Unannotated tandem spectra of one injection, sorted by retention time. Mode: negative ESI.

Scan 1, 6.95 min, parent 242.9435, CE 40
174.9554 : 10000 | 146.9603 : 7129
118.9652 : 1533 | 215.9997 : 334

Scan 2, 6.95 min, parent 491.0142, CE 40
471.0058 : 10000 | 300.9998 : 9842
450.9997 : 8519 | 410.9941 : 4183
218.9857 : 4173 | 430.9801 : 3688
314.9879 : 3489 | 390.9874 : 3389
470.0971 : 2975 | 362.9950 : 2861
112.9848 : 2768 | 324.9909 : 2715
431.0185 : 2459

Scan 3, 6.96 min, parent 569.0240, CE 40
57.0336 : 10000 | 99.0445 : 9468
569.0172 : 5786 | 364.9878 : 5293
501.3087 : 5127 | 300.9999 : 4578
549.0034 : 4399 | 489.0026 : 3857
507.1404 : 3665 | 529.0148 : 3545
300.9663 : 3496 | 261.0040 : 3037
531.5718 : 2998 | 101.0237 : 2986

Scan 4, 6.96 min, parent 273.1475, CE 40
273.1480 : 10000 | 252.9936 : 2437
205.1591 : 1608 | 232.9868 : 1422
204.9921 : 1065 | 233.0072 : 799
166.9937 : 587 | 116.9953 : 497
253.0180 : 489 | 185.0027 : 476
205.0111 : 464 | 217.1234 : 440
212.9989 : 439 | 178.9938 : 368
244.9853 : 345 | 88.9150 : 335
108.0452 : 271 | 164.9956 : 263
68.9255 : 252

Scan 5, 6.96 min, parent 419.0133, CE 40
398.9909 : 10000 | 378.9907 : 8841
358.9900 : 7318 | 338.9931 : 6219
290.9906 : 3701 | 300.9881 : 2614
298.9972 : 2539 | 330.9863 : 2299
288.9920 : 2132 | 318.9873 : 2127
302.9888 : 2017 | 309.9878 : 1954
352.9857 : 1724 | 314.9923 : 1665
234.9995 : 1609 | 332.9827 : 1502
264.9923 : 1475 | 292.9887 : 1435
112.9861 : 1417 | 216.9911 : 1372
115.1084 : 1272 | 209.0030 : 1251

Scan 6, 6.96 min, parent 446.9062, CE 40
174.9554 : 10000 | 146.9603 : 4785
242.9434 : 4424 | 214.0331 : 1370
310.9298 : 710 | 112.9845 : 521
152.9951 : 497 | 214.0072 : 408
118.9667 : 406 | 379.2153 : 365
78.9587 : 363 | 427.0013 : 349
225.0109 : 348 | 406.9907 : 347

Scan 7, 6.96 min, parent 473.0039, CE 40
214.9414 : 10000 | 472.9995 : 9580
453.0045 : 4714 | 432.9921 : 4648
214.9161 : 3276 | 392.9895 : 3142
364.9893 : 2898 | 412.9923 : 2888
301.0075 : 2075 | 342.9867 : 1545
326.9903 : 1499 | 346.9991 : 1432
321.0145 : 1293 | 328.9861 : 1219
216.9914 : 1127 | 170.9905 : 1049

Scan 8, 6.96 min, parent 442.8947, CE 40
213.7776 : 10000 | 102.9558 : 9697
238.9312 : 4500 | 402.9956 : 3579
397.1915 : 3323 | 300.9872 : 2981
423.0030 : 2981 | 112.9856 : 2303
382.9986 : 2228 | 342.9888 : 2113
170.9445 : 1644 | 213.8025 : 1561
362.9976 : 1465 | 314.9906 : 1338
351.1879 : 1091 | 240.9917 : 939
306.9210 : 905 | 180.9738 : 861
276.9942 : 811 | 291.9917 : 794
78.9586 : 708 | 216.8196 : 702

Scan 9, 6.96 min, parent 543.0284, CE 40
217.9389 : 10000 | 300.9861 : 4636
217.9654 : 3987 | 482.9969 : 3491
503.0097 : 3047 | 523.0042 : 2969
442.9933 : 2324 | 387.3234 : 1854
51.9866 : 1757 | 113.8631 : 1700
52.8989 : 1582

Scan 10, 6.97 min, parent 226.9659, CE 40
158.9776 : 10000 | 130.9825 : 8135
214.9753 : 3076 | 178.9918 : 2018
206.9897 : 1898 | 114.9876 : 1758
102.9873 : 1320 | 142.9935 : 1083
86.9935 : 1021 | 187.0026 : 920
140.9966 : 902 | 181.0738 : 899
162.9999 : 643 | 207.0066 : 562
210.9751 : 514 | 199.0006 : 475
128.9961 : 432 | 92.9954 : 432

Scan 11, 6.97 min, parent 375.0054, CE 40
102.9557 : 10000 | 213.8034 : 5972
354.9904 : 3608 | 314.9927 : 2666
334.9893 : 2499 | 112.9847 : 2267
238.9312 : 2156 | 300.9909 : 2103
213.7779 : 1127 | 266.9906 : 1119
240.9921 : 1099 | 170.9454 : 1088
286.9969 : 634 | 288.9905 : 594
306.9834 : 584 | 259.0012 : 561
329.1786 : 553 | 92.9951 : 541
228.9920 : 510 | 78.9588 : 501
326.9903 : 479 | 268.9858 : 469

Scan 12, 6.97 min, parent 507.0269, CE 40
213.7734 : 10000 | 284.9751 : 8895
213.8116 : 7648 | 300.9970 : 6868
446.9998 : 5342 | 467.0028 : 5009
486.9944 : 4248 | 426.9899 : 4223
406.9867 : 2964 | 146.9613 : 2901
166.9243 : 2859 | 213.8812 : 2057
251.1817 : 2022 | 184.0386 : 2005
170.9908 : 1965 | 152.9963 : 1960
204.9901 : 1940 | 225.0776 : 1898
228.2504 : 1824 | 285.1445 : 1822
213.8491 : 1808 | 234.9104 : 1805

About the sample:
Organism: Triticum aestivum
Acquired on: Thermo Q Exactive HF-X Orbitrap
Method: negative polarity, C18
Material: grain
Extract: 80% methanol
Strain: Zhengmai 7698
Run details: cultivar: ZM7698; sample source: wheat grains
Dataset: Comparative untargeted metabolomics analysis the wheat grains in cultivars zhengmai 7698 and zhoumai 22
